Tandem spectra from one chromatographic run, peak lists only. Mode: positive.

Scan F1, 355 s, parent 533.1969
362.1277 = 100
503.1383 = 27
105.0334 = 14
163.0749 = 10
363.1302 = 10
504.1408 = 7
364.1225 = 4
521.1488 = 3
381.0980 = 3
179.0019 = 3
164.0784 = 2
197.0103 = 2
505.1430 = 2
160.9881 = 2
399.1073 = 1
507.1285 = 1
522.1514 = 1
531.3602 = 1

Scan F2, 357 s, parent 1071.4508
1071.4608 = 100
711.3391 = 14
591.2877 = 11
651.3182 = 11
181.0975 = 9
1069.5070 = 8
891.3994 = 8
1067.4956 = 7
221.1288 = 7
449.2639 = 7
1066.5269 = 7
892.4000 = 6
91.0576 = 6
105.0669 = 6
205.1030 = 6
1068.5089 = 6
183.1147 = 5
329.2227 = 5
450.2664 = 5
712.3307 = 5
145.0973 = 5
771.3593 = 5
831.3750 = 5
261.1630 = 5
532.2712 = 5
510.2903 = 5
592.2918 = 5
219.1139 = 5

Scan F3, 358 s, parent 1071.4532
1071.4629 = 100
1068.5149 = 9
1067.5181 = 9
771.3556 = 9
117.0711 = 7
651.3172 = 7
891.4011 = 7
892.3934 = 7
591.2935 = 6
157.0983 = 6
261.1613 = 6
832.3846 = 6
951.4075 = 6
219.1182 = 5
831.3751 = 5
389.2447 = 5
105.0710 = 5
509.2876 = 5
1069.4315 = 5
189.1208 = 5
197.1307 = 5
183.1165 = 4
652.3083 = 4
833.3902 = 4
329.2245 = 4
141.0676 = 4
209.1299 = 4
165.0733 = 4

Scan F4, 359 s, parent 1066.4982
1066.5043 = 100
131.0865 = 44
989.4612 = 44
129.0685 = 39
689.3563 = 27
184.0793 = 25
235.1487 = 25
991.4658 = 24
179.0858 = 24
143.0873 = 23
209.1314 = 22
389.2516 = 22
223.1448 = 21
329.2286 = 21
711.3765 = 21
145.0975 = 20
231.1150 = 20
171.1143 = 20
831.3834 = 19
651.3066 = 18
952.4199 = 18
178.0761 = 17
246.1418 = 17
521.2740 = 17
711.3046 = 17
207.1146 = 17
107.0829 = 16
174.0795 = 15

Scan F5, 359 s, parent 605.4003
365.1339 = 100
605.4019 = 73
261.1061 = 26
603.3895 = 21
337.1022 = 20
366.1380 = 16
133.0868 = 13
265.1369 = 12
574.8763 = 11
191.1456 = 10
277.2138 = 10
109.1011 = 9
293.2193 = 9
403.2968 = 9
590.3911 = 9
339.1164 = 9
597.3581 = 9
240.1340 = 9
601.3931 = 9
171.1176 = 8
324.7267 = 8
143.1033 = 8
312.2101 = 8
355.0533 = 8
428.1756 = 8
602.3380 = 8
369.7449 = 8
415.2479 = 8

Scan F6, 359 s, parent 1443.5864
1443.6017 = 100
1383.5732 = 35
1384.5787 = 25
1439.6393 = 23
1324.5703 = 22
1323.5629 = 20
1203.5177 = 15
1263.5276 = 13
641.3463 = 12
223.1436 = 11
131.0840 = 11
1385.5789 = 11
1204.5203 = 10
1440.6472 = 10
702.3800 = 10
501.2526 = 10
1264.5383 = 10
521.2941 = 9
441.2408 = 9
1441.6788 = 9
437.1867 = 8
1438.6333 = 8
359.1935 = 8
420.2400 = 7
646.3564 = 7
1144.5067 = 7
1290.0077 = 7
1386.6555 = 7

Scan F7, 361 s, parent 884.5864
884.5942 = 100
867.5854 = 13
599.1089 = 9
577.1213 = 9
93.0689 = 8
176.1157 = 8
148.0784 = 7
143.1105 = 7
365.2705 = 7
111.0808 = 7
295.2357 = 7
340.8651 = 7
98.9770 = 6
177.1224 = 6
259.0804 = 6
306.1729 = 6
119.0514 = 6
139.0724 = 6
243.1442 = 6
253.1119 = 6
283.1582 = 6
421.2107 = 6
233.0822 = 6
302.1819 = 6
392.2581 = 6
452.1828 = 6
453.2319 = 6
482.2781 = 6

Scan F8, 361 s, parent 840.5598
840.5687 = 100
823.5217 = 22
233.1884 = 14
133.0891 = 9
369.1909 = 7
191.1000 = 7
824.5408 = 6
503.2578 = 5
121.0690 = 5
163.1530 = 5
213.1082 = 5
373.1898 = 5
116.0638 = 5
161.1303 = 5
307.1861 = 5
502.3394 = 5
111.0787 = 5
147.0793 = 5
149.0938 = 5
177.1356 = 5
219.9655 = 5
430.2393 = 5
838.5182 = 5
95.0463 = 5
98.9869 = 5
102.0685 = 5
103.0470 = 5
125.0960 = 5

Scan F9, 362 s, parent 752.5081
752.5133 = 100
735.4820 = 17
366.1411 = 10
165.0897 = 8
634.7884 = 8
307.1825 = 8
163.0761 = 8
133.0854 = 8
233.1912 = 8
694.2679 = 7
421.2433 = 7
693.2818 = 7
736.4873 = 6
299.1826 = 6
306.2007 = 6
334.6936 = 6
749.4383 = 6
411.3659 = 6
151.0754 = 6
434.3191 = 6
570.8401 = 6
394.7150 = 5
748.3942 = 5
119.0871 = 5
311.1817 = 5
410.2215 = 5
414.4726 = 5
105.0326 = 5

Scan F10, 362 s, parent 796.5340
796.5421 = 100
365.1346 = 24
147.0775 = 14
235.2025 = 14
759.4539 = 12
779.5040 = 11
237.1212 = 11
290.1019 = 11
794.4670 = 10
410.2175 = 10
511.2728 = 10
111.0766 = 10
153.0929 = 10
281.1344 = 10
361.9873 = 10
379.2594 = 10
455.3505 = 10
763.3105 = 10
137.1378 = 9
143.0724 = 9
453.2798 = 9
177.1102 = 9
247.2065 = 9
445.2969 = 9
456.3371 = 9
597.2756 = 9
620.2511 = 9
119.0839 = 9

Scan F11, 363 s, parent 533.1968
362.1278 = 100
503.1370 = 15
105.0334 = 12
163.0747 = 10
363.1295 = 9
399.1112 = 7
381.1000 = 6
504.1416 = 4
521.1479 = 3
364.1274 = 2
400.1148 = 2
522.1536 = 2
160.9897 = 1
505.1421 = 1
197.0103 = 1
382.1029 = 1
106.0356 = 1
301.1073 = 1

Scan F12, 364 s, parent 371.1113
105.0331 = 100
163.0747 = 87
371.1135 = 66
309.0940 = 14
164.0786 = 13
297.0447 = 8
106.0366 = 6
214.9812 = 6
255.0048 = 6
295.0564 = 6
369.1189 = 6
209.0224 = 5
253.0192 = 5
310.0971 = 5
357.0489 = 5
212.9850 = 5
150.9874 = 5
311.0639 = 4
264.9965 = 4
157.9785 = 4
353.2695 = 4
246.9970 = 4
205.9696 = 4
211.0292 = 4
236.0147 = 4
329.0254 = 4
227.0240 = 4
262.2193 = 4

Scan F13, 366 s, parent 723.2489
381.1096 = 100
382.1129 = 26
383.1081 = 14
379.1527 = 9
365.1369 = 6
380.1563 = 3
721.4193 = 2
163.0755 = 2
125.0003 = 2
382.2595 = 2
366.1398 = 2
615.3044 = 2
135.0896 = 2
381.1805 = 2
687.4195 = 2
371.6548 = 2
380.7319 = 2
413.2591 = 2
484.7259 = 2
541.2929 = 2
686.4056 = 2
275.1726 = 2
276.0737 = 2
279.8390 = 2
306.6808 = 2
573.2235 = 2
97.9570 = 2
157.1027 = 2

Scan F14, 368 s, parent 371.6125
105.0333 = 100
163.0752 = 98
106.0374 = 13
164.0773 = 11
165.0743 = 9
293.0303 = 9
235.0059 = 8
369.1547 = 8
309.0968 = 8
168.9941 = 7
313.0573 = 7
146.0098 = 7
253.0080 = 7
130.9782 = 6
335.0099 = 6
238.9953 = 5
109.1011 = 5
209.0153 = 5
251.0363 = 5
355.2704 = 5
205.0050 = 5
237.0200 = 5
312.0568 = 5
369.1096 = 5
183.1229 = 5
203.0030 = 5
223.0039 = 5
339.2736 = 5

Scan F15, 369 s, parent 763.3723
421.2300 = 100
422.2361 = 20
365.1346 = 14
105.0315 = 11
761.4532 = 9
423.2306 = 9
436.0804 = 8
745.4341 = 7
221.0536 = 6
321.1388 = 6
438.0805 = 6
420.1744 = 5
238.0434 = 5
437.0794 = 5
451.2146 = 5
435.0911 = 5
761.2294 = 5
109.1177 = 5
743.4252 = 5
761.4014 = 5
134.1047 = 4
149.1034 = 4
285.1439 = 4
426.2768 = 4
505.2349 = 4
594.8093 = 4
754.3773 = 4
146.9826 = 4

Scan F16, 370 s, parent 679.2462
365.1353 = 100
337.1039 = 31
366.1379 = 17
338.1074 = 9
367.1416 = 5
337.2025 = 4
339.1093 = 3
319.1878 = 2
125.0957 = 2
245.1484 = 1
677.3892 = 1
268.0850 = 1
335.2212 = 1
105.0708 = 1
231.1130 = 1
201.0891 = 1
281.1372 = 1
366.0172 = 1
398.3169 = 1
462.0005 = 1
485.7369 = 1
101.0585 = 1
145.1006 = 1
147.0445 = 1
221.1313 = 1
243.1716 = 1
248.1103 = 1
261.2155 = 1

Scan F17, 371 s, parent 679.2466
365.1347 = 100
337.1035 = 52
366.1378 = 33
338.1065 = 15
367.1369 = 3
677.3594 = 2
339.1053 = 2
676.7847 = 2
471.3028 = 2
349.2313 = 2
524.3134 = 2
355.2065 = 1
602.3237 = 1
677.4632 = 1
385.2096 = 1
91.0543 = 1
301.2179 = 1
337.1960 = 1
351.2530 = 1
393.1083 = 1
166.0938 = 1
339.1451 = 1
522.3540 = 1
367.7171 = 1
129.0682 = 1
206.1250 = 1
277.1804 = 1
340.1234 = 1

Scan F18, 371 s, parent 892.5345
892.5386 = 100
225.1279 = 15
147.0780 = 14
105.0696 = 13
119.0836 = 11
875.5106 = 10
133.0961 = 8
243.1357 = 8
771.4591 = 7
889.4995 = 7
226.1279 = 7
889.6006 = 7
435.2239 = 7
121.0653 = 6
319.2110 = 6
873.5532 = 6
107.0836 = 6
761.3330 = 6
807.4489 = 6
125.0979 = 5
754.3275 = 5
876.5036 = 5
654.8137 = 5
684.2894 = 5
209.1157 = 5
264.2027 = 5
778.7831 = 5
195.1183 = 5

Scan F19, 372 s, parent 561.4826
561.4859 = 100
145.1022 = 7
95.0869 = 6
131.0874 = 5
489.3545 = 5
107.0844 = 5
541.3724 = 5
121.1041 = 5
173.1363 = 5
559.3635 = 5
493.3427 = 4
543.4694 = 4
553.7003 = 4
190.0969 = 4
435.3517 = 4
165.0220 = 4
175.1117 = 4
301.1215 = 4
316.1567 = 4
418.3548 = 4
519.0155 = 4
186.0535 = 4
345.2116 = 4
371.1948 = 4
189.1059 = 4
231.0527 = 4
361.2422 = 4
408.7326 = 4

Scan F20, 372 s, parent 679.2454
365.1349 = 100
337.1039 = 31
366.1385 = 16
338.1062 = 7
677.3649 = 4
677.4258 = 3
337.2013 = 2
339.1107 = 2
641.4415 = 2
121.0998 = 2
437.3425 = 2
367.1404 = 2
263.2021 = 2
660.4684 = 2
312.2204 = 1
333.2146 = 1
215.0278 = 1
435.2223 = 1
625.4225 = 1
677.4742 = 1
147.0808 = 1
105.0689 = 1
184.0738 = 1
633.2859 = 1
676.4729 = 1
195.1074 = 1
222.1082 = 1
282.1451 = 1

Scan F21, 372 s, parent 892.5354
892.5419 = 100
225.1254 = 38
105.0698 = 25
875.5235 = 21
377.2213 = 11
463.2666 = 11
147.0799 = 11
434.2648 = 10
509.7988 = 9
889.5280 = 9
878.5380 = 8
171.1122 = 7
566.3041 = 7
639.8067 = 7
683.3453 = 7
149.0912 = 7
311.2200 = 7
324.1391 = 7
551.3011 = 7
181.0946 = 7
225.0392 = 7
385.7407 = 7
467.3407 = 7
651.7806 = 7
797.3688 = 7
129.0694 = 7
150.0979 = 7
175.1485 = 7

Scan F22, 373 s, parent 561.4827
561.4855 = 100
157.1001 = 7
95.0868 = 7
227.1798 = 7
545.3652 = 6
559.3047 = 6
171.1200 = 5
221.1433 = 5
359.2234 = 5
507.3151 = 5
558.3170 = 5
116.9972 = 5
164.0759 = 5
358.0864 = 5
400.1803 = 5
270.1955 = 5
359.1707 = 5
423.3142 = 5
499.2556 = 5
351.2906 = 5
461.2918 = 5
121.1015 = 5
127.0737 = 5
129.0644 = 5
219.1757 = 5
453.4430 = 5
510.0009 = 5
558.8489 = 5

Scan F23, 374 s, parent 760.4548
760.4650 = 100
105.0687 = 24
225.1264 = 12
743.4287 = 11
744.4404 = 10
283.1746 = 10
365.1343 = 9
416.2494 = 7
445.2508 = 7
200.1099 = 6
153.0952 = 6
289.1865 = 5
519.3372 = 5
163.0741 = 5
243.0788 = 5
383.1991 = 5
417.2576 = 5
758.5010 = 5
267.1323 = 5
330.1406 = 5
241.0744 = 5
241.1515 = 5
106.0781 = 5
207.1168 = 5
274.0392 = 5
431.2993 = 5
656.8203 = 5
709.5129 = 5

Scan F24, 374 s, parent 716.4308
716.4370 = 100
105.0707 = 45
699.4167 = 35
700.4072 = 25
365.1330 = 24
265.1633 = 24
106.0738 = 16
405.2633 = 14
713.4176 = 12
588.3416 = 11
373.2155 = 11
495.3364 = 11
679.4343 = 11
145.0672 = 11
677.4236 = 11
714.4283 = 10
103.0522 = 10
713.4570 = 10
576.3405 = 10
380.1191 = 9
463.2753 = 9
666.1213 = 9
283.1411 = 9
375.2508 = 9
523.3517 = 9
541.5529 = 9
606.6698 = 9
683.4062 = 9

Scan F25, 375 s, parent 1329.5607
1329.5715 = 100
1270.5577 = 23
1269.5505 = 23
1209.5397 = 21
1089.5031 = 20
1210.5317 = 20
207.1168 = 16
1149.4952 = 15
1271.5499 = 13
587.3317 = 12
1325.6383 = 12
1326.6245 = 12
261.1602 = 11
527.3087 = 11
1272.5597 = 11
408.2646 = 10
970.4398 = 10
1150.5107 = 10
647.3506 = 9
1212.5649 = 9
969.4489 = 9
177.1328 = 9
334.1807 = 9
1324.6108 = 9
171.1257 = 8
1090.5026 = 8
193.1222 = 8
220.1186 = 8

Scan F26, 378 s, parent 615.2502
337.1038 = 100
338.1075 = 31
596.4022 = 15
595.3979 = 13
613.4142 = 10
301.1375 = 8
577.3866 = 7
435.2958 = 7
597.4186 = 7
339.1043 = 6
191.1777 = 6
319.2197 = 5
437.1907 = 5
389.2816 = 5
227.1949 = 5
353.2646 = 5
613.4792 = 5
95.0490 = 5
247.1939 = 5
337.2358 = 5
345.2209 = 5
579.3923 = 5
265.1571 = 5
415.2479 = 5
426.2933 = 5
221.1345 = 4
314.6703 = 4
211.1102 = 4

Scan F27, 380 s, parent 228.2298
228.2309 = 100
163.9427 = 13
195.1139 = 12
204.1234 = 7
113.0928 = 6
181.9516 = 6
194.1061 = 6
114.9717 = 6
186.1047 = 6
143.0889 = 6
110.1001 = 5
191.1784 = 5
118.9406 = 5
125.0913 = 5
131.0009 = 5
141.0557 = 5
153.0916 = 5
146.1083 = 5
158.1134 = 5
204.9618 = 5
149.0548 = 5
209.1525 = 4

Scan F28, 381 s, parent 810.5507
810.5587 = 100
793.5290 = 13
133.0851 = 11
247.2057 = 11
121.0640 = 10
149.0912 = 8
417.2393 = 6
675.4048 = 6
795.5316 = 6
729.4269 = 6
794.5351 = 6
338.0515 = 5
526.1189 = 5
117.0703 = 5
123.0805 = 5
146.1131 = 5
105.0301 = 5
155.0856 = 5
201.1631 = 5
235.1286 = 5
267.1745 = 5
336.2445 = 5
160.1071 = 5
169.0975 = 5
293.2150 = 5
404.6910 = 5
807.5261 = 5
125.0958 = 4

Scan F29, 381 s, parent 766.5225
766.5300 = 100
763.4206 = 12
749.5021 = 10
750.5107 = 9
423.1968 = 7
145.1007 = 6
147.0422 = 6
247.2000 = 6
365.1358 = 6
764.4736 = 6
209.1129 = 5
685.3678 = 5
687.3533 = 5
736.3408 = 5
167.0844 = 5
171.1200 = 5
133.0990 = 5
163.1134 = 5
119.0851 = 4
121.0994 = 4
191.1482 = 4
195.0046 = 4
317.2074 = 4
474.3855 = 4
531.3487 = 4
595.2505 = 4
633.7412 = 4
159.1174 = 4

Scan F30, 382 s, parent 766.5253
766.5283 = 100
749.5068 = 16
685.3710 = 11
247.2067 = 8
763.4286 = 8
107.0857 = 8
411.2424 = 6
175.1003 = 5
248.2044 = 5
107.0507 = 5
423.2022 = 4
241.1761 = 4
533.3256 = 4
543.3555 = 4
722.3593 = 4
380.1538 = 4
186.0930 = 4
425.1977 = 4
145.1006 = 4
764.4160 = 4
133.0851 = 4
275.1270 = 4
750.5018 = 4
141.1076 = 3
353.2160 = 3
370.1382 = 3
423.1136 = 3
658.4311 = 3

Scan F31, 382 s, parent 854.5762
854.5816 = 100
773.4332 = 6
121.0624 = 6
509.3947 = 5
164.1140 = 5
838.5598 = 5
143.1078 = 4
248.2012 = 4
146.1034 = 4
643.7904 = 4
852.6147 = 4
289.2487 = 4
469.2680 = 4
726.3563 = 4
843.6808 = 4
135.0757 = 4
187.1126 = 4
228.1546 = 4
273.1445 = 4
511.3485 = 4
618.6223 = 4
147.0792 = 4
163.1111 = 4
204.0921 = 4
557.3785 = 4
125.0869 = 4
159.1199 = 4
177.1130 = 4

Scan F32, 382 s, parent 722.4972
722.5026 = 100
365.1349 = 68
379.1499 = 68
380.1529 = 19
705.4772 = 14
366.1367 = 11
706.4864 = 9
719.4614 = 7
291.2343 = 6
178.9977 = 6
382.1566 = 5
247.2029 = 5
381.1142 = 4
289.1756 = 4
317.2463 = 4
379.2827 = 4
707.4875 = 4
287.1562 = 3
506.2585 = 3
707.4350 = 3
149.0645 = 3
287.6820 = 3
367.1463 = 3
438.2677 = 3
109.1010 = 3
547.2955 = 3
107.0830 = 3
153.0719 = 3

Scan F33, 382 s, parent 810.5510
810.5555 = 100
793.5256 = 8
247.2023 = 7
177.1108 = 7
795.5140 = 5
794.5367 = 5
729.3974 = 4
147.0796 = 4
221.1371 = 3
321.1250 = 3
808.4688 = 3
113.0125 = 3
123.0747 = 3
263.1536 = 3
163.1080 = 3
552.7788 = 3
656.6977 = 3
121.0663 = 3
131.0851 = 3
247.1218 = 3
107.0863 = 2
287.1287 = 2
419.2171 = 2
644.6281 = 2
659.4568 = 2
157.1100 = 2
161.1300 = 2
191.1124 = 2

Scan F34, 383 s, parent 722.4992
722.5039 = 100
379.1501 = 54
365.1330 = 35
380.1526 = 20
705.4786 = 15
133.0864 = 10
366.1390 = 8
706.4776 = 7
381.1538 = 6
641.3452 = 5
247.2053 = 5
121.0635 = 4
255.1546 = 4
273.2191 = 3
177.1205 = 3
287.1472 = 3
719.4500 = 3
279.1508 = 3
701.4018 = 3
107.0499 = 3
599.3903 = 3
291.2288 = 3
705.4021 = 3
191.1124 = 3
377.1981 = 3
118.0701 = 3
203.1474 = 3
464.9112 = 3

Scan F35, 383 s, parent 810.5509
810.5548 = 100
793.5322 = 15
247.2066 = 13
133.0860 = 9
794.5510 = 8
291.2336 = 7
139.0707 = 6
808.4836 = 5
221.1387 = 5
365.1370 = 5
513.3511 = 5
360.2188 = 5
227.1136 = 4
643.7603 = 4
795.5366 = 4
201.0277 = 4
475.2216 = 4
292.2592 = 4
183.2062 = 4
498.0435 = 4
540.2626 = 4
149.1373 = 4
162.1056 = 4
204.1092 = 4
255.1653 = 4
547.1747 = 4
680.3740 = 4
807.4803 = 4

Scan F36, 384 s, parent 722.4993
722.5043 = 100
379.1508 = 27
705.4753 = 21
365.1362 = 20
247.2041 = 8
380.1548 = 7
706.4806 = 6
133.0836 = 4
184.0745 = 4
381.1650 = 3
147.0803 = 3
366.1382 = 3
381.1036 = 3
271.1636 = 3
177.1136 = 2
297.2438 = 2
397.2426 = 2
535.3377 = 2
362.2707 = 2
565.3583 = 2
105.0683 = 2
707.4225 = 2
719.3069 = 2
707.4757 = 2
335.2650 = 2
661.4468 = 2
353.2106 = 2
371.2072 = 2

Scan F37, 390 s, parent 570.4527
570.4543 = 100
553.4280 = 65
133.0844 = 38
568.4394 = 28
371.2282 = 28
177.1116 = 22
265.1589 = 21
554.4312 = 15
221.1382 = 14
551.4089 = 13
227.2456 = 11
353.2196 = 11
271.2586 = 8
549.3160 = 8
223.1375 = 7
228.2357 = 7
555.4308 = 7
178.1219 = 7
301.2181 = 7
509.2871 = 7
564.3281 = 7
237.1117 = 6
124.0816 = 6
205.0960 = 6
283.7067 = 6
316.0683 = 6
342.7576 = 6
422.1777 = 6

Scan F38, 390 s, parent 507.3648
507.3677 = 100
498.8545 = 63
499.3548 = 53
505.8623 = 47
501.8345 = 27
414.7616 = 24
417.2331 = 19
133.0846 = 18
505.3123 = 17
504.3740 = 15
117.0897 = 15
177.1131 = 15
295.6872 = 15
501.3309 = 15
500.3544 = 14
417.7409 = 13
497.3527 = 12
505.3455 = 12
339.7167 = 12
124.0816 = 12
503.8281 = 11
134.0919 = 11
406.2420 = 11
415.2692 = 11
221.1382 = 11
499.8591 = 11
342.2940 = 10
203.1786 = 10

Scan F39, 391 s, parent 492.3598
492.3621 = 100
483.8506 = 86
484.3540 = 31
490.3081 = 25
486.3275 = 19
486.8247 = 14
392.7432 = 11
489.8249 = 11
133.0829 = 10
393.2463 = 10
484.8536 = 10
473.3417 = 10
485.3474 = 8
217.1494 = 8
384.2296 = 7
490.3506 = 7
480.8156 = 7
490.8142 = 6
318.2119 = 6
439.3545 = 6
189.1687 = 6
387.7932 = 6
402.2628 = 6
401.7605 = 5
489.3566 = 5
136.0872 = 5
266.1744 = 5
367.1607 = 5

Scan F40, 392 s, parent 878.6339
878.6400 = 100
861.6154 = 12
133.0852 = 3
221.1335 = 2
862.6312 = 2
177.1225 = 2
370.2263 = 2
337.1769 = 2
91.0563 = 2
617.9598 = 2
875.5284 = 2
463.3606 = 2
183.2076 = 2
704.8231 = 2
876.6505 = 2
220.7945 = 2
281.1373 = 2
282.2318 = 2
309.1890 = 2
538.9186 = 2
809.4503 = 2
863.6235 = 2
97.1009 = 2
117.0939 = 2
163.1502 = 2
167.1100 = 2
218.0439 = 2
716.8874 = 2

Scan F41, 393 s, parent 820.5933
820.5994 = 100
133.0838 = 10
817.5886 = 6
818.5872 = 6
353.2169 = 4
804.5857 = 4
184.0766 = 4
301.2661 = 4
221.1387 = 3
803.5806 = 3
818.4072 = 3
818.4836 = 3
365.1372 = 3
228.0737 = 3
157.0728 = 3
817.5285 = 3
109.1011 = 2
219.1155 = 2
115.0784 = 2
271.2588 = 2
205.1202 = 2
348.1194 = 2
417.3106 = 2
195.1353 = 2
207.0568 = 2
249.1743 = 2
421.2961 = 2
805.5585 = 2

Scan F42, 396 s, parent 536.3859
536.3891 = 100
527.8753 = 31
528.3763 = 16
133.0853 = 10
530.8539 = 9
528.8798 = 7
530.3541 = 6
436.7734 = 5
531.3521 = 5
437.2732 = 5
533.3922 = 4
505.8618 = 4
508.3433 = 4
508.8401 = 4
221.1422 = 4
534.3962 = 4
333.1847 = 3
177.1082 = 3
199.1252 = 3
529.3937 = 3
428.2636 = 3
506.3635 = 3
196.0889 = 3
377.2118 = 3
289.1692 = 3
526.8671 = 3
141.1123 = 2
113.1309 = 2

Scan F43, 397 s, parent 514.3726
512.2339 = 100
505.6828 = 81
506.1844 = 43
508.1589 = 36
133.0390 = 25
495.2115 = 21
508.6568 = 15
483.6817 = 12
506.6853 = 11
221.0589 = 10
406.1018 = 9
417.0900 = 9
377.0743 = 8
497.1725 = 8
117.0482 = 8
177.0474 = 8
415.1131 = 8
484.1759 = 8
271.1665 = 7
124.0355 = 7
333.0702 = 7
498.1757 = 7
486.1583 = 6
509.1602 = 6
496.2173 = 5
301.1676 = 5
486.6641 = 5
472.1305 = 4

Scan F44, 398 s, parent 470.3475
461.6723 = 100
468.2218 = 64
462.1725 = 53
451.2014 = 48
464.1481 = 47
133.0386 = 21
373.0806 = 18
362.0928 = 18
462.6757 = 15
452.2040 = 14
463.1740 = 14
371.1024 = 12
453.1621 = 12
177.0485 = 11
265.0665 = 8
221.0598 = 8
363.0962 = 7
453.6649 = 7
227.0273 = 6
422.1384 = 5
417.1455 = 5
453.1983 = 5
276.0542 = 5
433.1681 = 5

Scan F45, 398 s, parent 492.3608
483.6788 = 100
484.1792 = 60
486.1544 = 39
486.6554 = 29
133.0380 = 22
484.6808 = 21
489.1874 = 20
384.0962 = 16
393.1097 = 11
177.0506 = 10
395.0883 = 10
489.1465 = 9
490.1461 = 9
232.0474 = 8
407.1890 = 7
124.0355 = 6
444.1536 = 6
475.1645 = 6
485.1742 = 5
463.1776 = 5
373.0831 = 5
378.0813 = 5
221.0659 = 5
461.6670 = 5
464.1500 = 5
396.0984 = 5
462.1783 = 5
487.1638 = 5

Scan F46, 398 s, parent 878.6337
781.2505 = 100
782.2551 = 38
861.3082 = 34
783.2518 = 15
221.0615 = 12
271.1642 = 10
553.2298 = 9
133.0392 = 9
798.2089 = 9
679.1713 = 8
862.3109 = 8
817.2904 = 8
177.0498 = 7
776.3018 = 7
397.1057 = 7
777.3043 = 7
863.3076 = 7
315.1815 = 7
183.1440 = 6
485.1271 = 6
773.2753 = 6
876.1950 = 6
134.0420 = 5
335.1166 = 5
763.2437 = 5
195.0382 = 5
89.0277 = 5
125.0470 = 5

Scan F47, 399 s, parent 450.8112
450.8139 = 100
442.3004 = 69
440.3239 = 49
351.1992 = 40
439.8229 = 31
442.8019 = 29
177.1127 = 27
448.8391 = 22
221.1354 = 20
362.2220 = 19
340.2107 = 19
348.7244 = 18
448.3373 = 15
443.3006 = 14
283.1746 = 14
133.0861 = 14
351.7002 = 12
440.8224 = 12
340.7087 = 12
349.2235 = 11
243.1486 = 9
431.3167 = 9
232.1329 = 9
199.1245 = 9
363.3133 = 8
362.7228 = 8
403.3163 = 8
432.2826 = 7

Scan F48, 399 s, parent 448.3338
439.8229 = 100
442.3027 = 82
440.3240 = 64
448.3369 = 48
348.7203 = 28
351.1982 = 26
442.8026 = 26
340.2079 = 22
440.8219 = 18
445.3461 = 18
351.7001 = 16
431.3115 = 16
340.7123 = 15
133.0870 = 14
177.1118 = 14
349.2269 = 12
443.3026 = 10
144.0792 = 9
188.1012 = 9
349.7274 = 9
357.7291 = 8
221.1348 = 8
446.3672 = 7
210.1142 = 7
386.3111 = 7
445.2897 = 7
283.1754 = 6
287.1800 = 6

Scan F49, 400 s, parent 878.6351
878.6418 = 100
861.6148 = 6
876.4616 = 5
862.6193 = 3
817.5839 = 2
133.0854 = 2
227.1229 = 2
875.4644 = 2
642.8076 = 2
397.2408 = 1
485.2966 = 1
441.2657 = 1
781.5247 = 1
795.5415 = 1
229.1288 = 1
321.1965 = 1
864.6219 = 1
460.7327 = 1
875.5706 = 1
183.2036 = 1
327.2104 = 1
471.2765 = 1
710.9860 = 1
627.6252 = 1
666.4294 = 1
863.6226 = 1
221.1388 = 1
309.2015 = 1

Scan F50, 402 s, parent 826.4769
826.4824 = 100
629.3538 = 14
239.0949 = 9
147.0459 = 8
221.0820 = 6
630.3599 = 5
191.0730 = 3
133.0849 = 3
235.0963 = 3
323.1472 = 2
222.0841 = 2
240.0923 = 2
587.3154 = 2
279.1245 = 2
103.0213 = 2
241.0918 = 2
189.0955 = 2
145.0662 = 2
809.4507 = 2
148.0480 = 1
823.5776 = 1
507.2398 = 1
367.1746 = 1
117.0889 = 1
152.0234 = 1
175.0582 = 1
223.0829 = 1
233.1164 = 1

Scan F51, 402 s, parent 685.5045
685.5071 = 100
133.0850 = 38
177.1122 = 36
503.3054 = 30
315.2878 = 26
183.2098 = 26
221.1375 = 18
271.2602 = 16
353.2130 = 14
265.1633 = 12
327.1978 = 11
178.1171 = 8
134.0893 = 8
227.2361 = 8
131.0695 = 7
504.3035 = 7
641.4774 = 7
227.1280 = 7
105.0709 = 7
397.2429 = 7
459.2737 = 6
371.2302 = 5
415.2538 = 5
359.3115 = 5
642.4899 = 5
219.1227 = 5
263.1495 = 5
272.2677 = 4

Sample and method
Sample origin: Homo sapiens
Instrument: maXis
Preparation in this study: Skin swab extracts analysed by LC-MS/MS on a Bruker maXis qTOF; reference samples (standards, microbial cultures) run in the same way.
Material: skin swab
Study: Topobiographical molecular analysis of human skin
